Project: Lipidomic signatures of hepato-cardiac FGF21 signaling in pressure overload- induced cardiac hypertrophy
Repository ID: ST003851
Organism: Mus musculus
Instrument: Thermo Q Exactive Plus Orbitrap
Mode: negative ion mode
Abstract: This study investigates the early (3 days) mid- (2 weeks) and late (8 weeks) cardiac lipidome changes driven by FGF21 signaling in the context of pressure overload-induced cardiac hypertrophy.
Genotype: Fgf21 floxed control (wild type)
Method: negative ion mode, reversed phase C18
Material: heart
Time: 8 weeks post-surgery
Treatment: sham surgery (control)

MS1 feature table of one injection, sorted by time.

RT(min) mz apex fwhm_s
12.97 236.8415 1.3e5 14
12.97 206.8784 9.0e4 42
12.97 192.8554 8.0e4 19
12.97 197.9056 7.7e4 10
12.99 171.8842 4.2e5 19
12.99 218.8773 1.2e5 8
12.99 656.5844 1.1e5 7
12.99 224.8707 7.7e4 18
12.99 725.0449 6.6e4 8
12.99 176.8582 6.1e4 9
13.00 423.0083 7.7e4 15
13.00 152.9102 7.7e4 13
13.01 792.6136 4.0e5 30
13.01 222.8737 9.3e4 14
13.02 219.8748 2.0e5 17
13.02 173.8813 1.3e5 15
13.02 249.8919 1.2e5 12
13.02 220.9837 7.4e4 28
13.02 247.8988 6.9e4 10
13.02 164.9957 6.1e4 33
13.04 247.8922 4.6e5 12
13.04 178.8577 1.7e5 9
13.04 190.8583 1.3e5 20
13.04 212.9973 8.6e4 25
13.04 176.8582 7.7e4 12
13.04 341.8578 6.3e4 18
13.04 685.0512 6.1e4 14
13.05 695.5475 2.5e5 5
13.05 793.6169 2.1e5 30
13.05 1211.7524 7.2e4 10
13.05 455.0144 6.5e4 18
13.07 205.8770 1.7e5 54
13.07 204.8782 1.5e5 21
13.07 161.9124 1.3e5 65
13.07 203.8774 8.6e4 19
13.07 319.0024 8.2e4 5
13.07 279.0065 6.9e4 17
13.07 177.9075 6.6e4 58
13.07 403.0214 6.1e4 41
13.08 806.5986 3.5e5 6
13.08 814.6425 2.0e5 5
13.08 1185.7374 1.5e5 10
13.08 209.8799 9.0e4 47
13.10 832.6090 2.3e5 10
13.10 820.5878 1.5e5 5
13.10 790.5406 1.2e5 36
13.10 774.5455 1.0e5 22
13.10 218.8774 8.6e4 6
13.10 577.0320 7.9e4 14
13.10 803.6294 7.0e4 17
13.10 413.0059 6.8e4 19
13.10 851.5648 6.8e4 12
13.10 332.9985 6.1e4 47
13.11 868.6448 3.9e5 5
13.11 667.5642 2.4e5 5
13.11 758.5715 1.8e5 7
13.11 819.6618 1.5e5 5
13.11 873.6881 9.3e4 4
13.11 828.4868 9.3e4 4
13.11 1235.7515 7.5e4 10
13.11 877.4901 7.1e4 5
13.11 365.0248 6.3e4 14
13.13 846.6687 2.1e5 4
13.13 878.5931 1.8e5 34
13.13 894.6613 1.6e5 5
13.13 210.8478 1.5e5 13
13.13 872.6396 1.1e5 11
13.13 180.9884 1.1e5 90
13.13 796.5871 8.6e4 4
13.13 239.8682 6.2e4 57
13.15 178.8577 2.9e5 11
13.15 960.6708 2.1e5 5
13.15 209.8490 1.2e5 15
13.15 337.0298 8.4e4 14
13.15 413.0259 7.6e4 70
13.15 180.8549 7.0e4 14
13.15 433.0121 6.8e4 21
13.15 623.0542 6.7e4 27
13.15 223.0194 6.5e4 31
13.15 509.0244 6.5e4 11
13.15 336.9934 6.5e4 8
13.15 429.0371 6.3e4 61
13.15 208.8483 6.3e4 10
13.16 581.5269 4.1e5 12
13.16 847.6480 3.8e5 5
13.16 971.6535 3.7e5 5
13.16 1006.6060 2.6e5 5
13.16 473.2828 2.5e5 12
13.16 1005.6070 1.8e5 5
13.16 367.0040 7.7e4 13
13.16 264.9908 6.7e4 38
13.16 549.0374 6.2e4 19
13.18 797.6566 4.5e5 5
13.18 797.6448 4.3e5 7
13.18 839.6197 3.3e5 10
13.18 709.6473 2.6e5 7
13.18 934.6557 2.0e5 5
13.18 743.5952 1.2e5 8
13.18 760.5850 1.2e5 7
13.18 559.0414 9.3e4 24
13.18 289.0118 8.9e4 16
13.18 1024.8883 8.3e4 8
13.18 551.0338 7.9e4 19
13.18 575.0531 7.7e4 15
13.18 675.0472 7.3e4 32
13.18 775.5489 7.1e4 10
13.18 617.0256 7.0e4 19
13.18 477.0381 7.0e4 29
13.18 389.0060 6.6e4 58
13.18 207.1132 6.4e4 22
13.18 271.0011 6.3e4 21
13.20 772.6312 4.2e5 7
13.20 980.5903 4.0e5 6
13.20 1044.8577 3.3e5 11
13.20 979.5920 2.7e5 4
13.20 1141.8448 2.4e5 13
13.20 701.5845 1.8e5 8
13.20 598.5170 1.6e5 8
13.20 735.5816 1.3e5 5
13.20 308.9980 1.0e5 21
13.20 718.5755 9.9e4 10
13.20 723.5360 8.6e4 32
13.20 1007.8974 8.3e4 5
13.20 511.0400 8.1e4 48
13.20 236.9953 8.0e4 18
13.20 173.0808 7.9e4 17
13.20 231.9313 7.8e4 12
13.20 569.0244 7.4e4 30
13.20 830.6088 7.1e4 7
13.20 499.0411 6.5e4 8
13.20 435.0073 6.2e4 7
13.21 1027.8670 3.6e5 9
13.21 899.6471 2.5e5 7
13.21 279.1716 1.4e5 11
13.21 870.6588 1.1e5 13
13.21 525.0191 8.1e4 8
13.23 748.6131 1.1e5 11
13.23 257.0052 9.0e4 72
13.23 541.0509 8.8e4 6
13.23 223.1083 7.2e4 6
13.24 844.6441 5.0e5 7
13.24 863.6869 2.0e5 5
13.24 626.5484 1.5e5 15
13.24 481.3327 1.1e5 10
13.24 611.0343 8.9e4 44
13.24 317.0062 8.3e4 23
13.24 301.0117 6.6e4 19
13.24 503.0157 6.4e4 13
13.24 205.0086 6.3e4 64
13.24 445.0321 6.3e4 26
13.25 349.0134 9.2e4 36
13.25 231.0047 8.1e4 49
13.25 152.8854 7.2e4 27
13.25 230.9880 7.1e4 8
13.25 245.0041 6.8e4 44
13.25 613.0502 6.7e4 17
13.25 359.0145 6.3e4 6
13.25 485.0247 6.2e4 26
13.27 178.8578 3.9e5 44
13.27 210.8479 2.5e5 11
13.27 176.8580 2.1e5 4
13.27 723.5793 1.8e5 4
13.27 850.5616 1.2e5 34
13.27 815.5625 9.9e4 24
13.27 463.0225 9.2e4 22
13.27 333.0185 8.0e4 28
13.27 726.6380 8.0e4 8
13.27 481.0131 7.0e4 52
13.27 513.0191 7.0e4 30
13.27 191.0817 6.9e4 85
13.28 877.6297 1.6e5 9
13.28 854.5026 1.3e5 4
13.28 218.8771 8.0e4 5
13.28 212.8451 7.7e4 14
13.30 883.6929 8.7e4 5
13.30 194.9878 8.2e4 60
13.30 243.9058 7.7e4 4
13.30 627.0296 6.2e4 7
13.31 816.5936 2.4e5 4
13.31 872.6182 1.4e5 3
13.31 709.5637 1.0e5 17
13.31 879.5967 9.1e4 30
13.31 509.0243 6.5e4 14
13.31 851.5651 6.2e4 16
13.31 213.8464 6.1e4 10
13.32 230.9877 7.3e4 10
13.32 591.0479 6.2e4 13
13.33 1187.7530 3.9e5 8
13.33 846.6031 3.7e5 4
13.33 583.0402 8.4e4 27
13.33 193.9258 7.9e4 86
13.33 451.0028 6.7e4 16
13.33 505.0119 6.6e4 16
13.36 209.0035 8.7e4 65
13.36 152.9957 8.3e4 102
13.38 325.1809 2.3e5 30
13.38 176.8584 1.5e5 13
13.38 218.8772 1.1e5 9
13.38 743.6149 9.5e4 7
13.38 234.9996 8.7e4 42
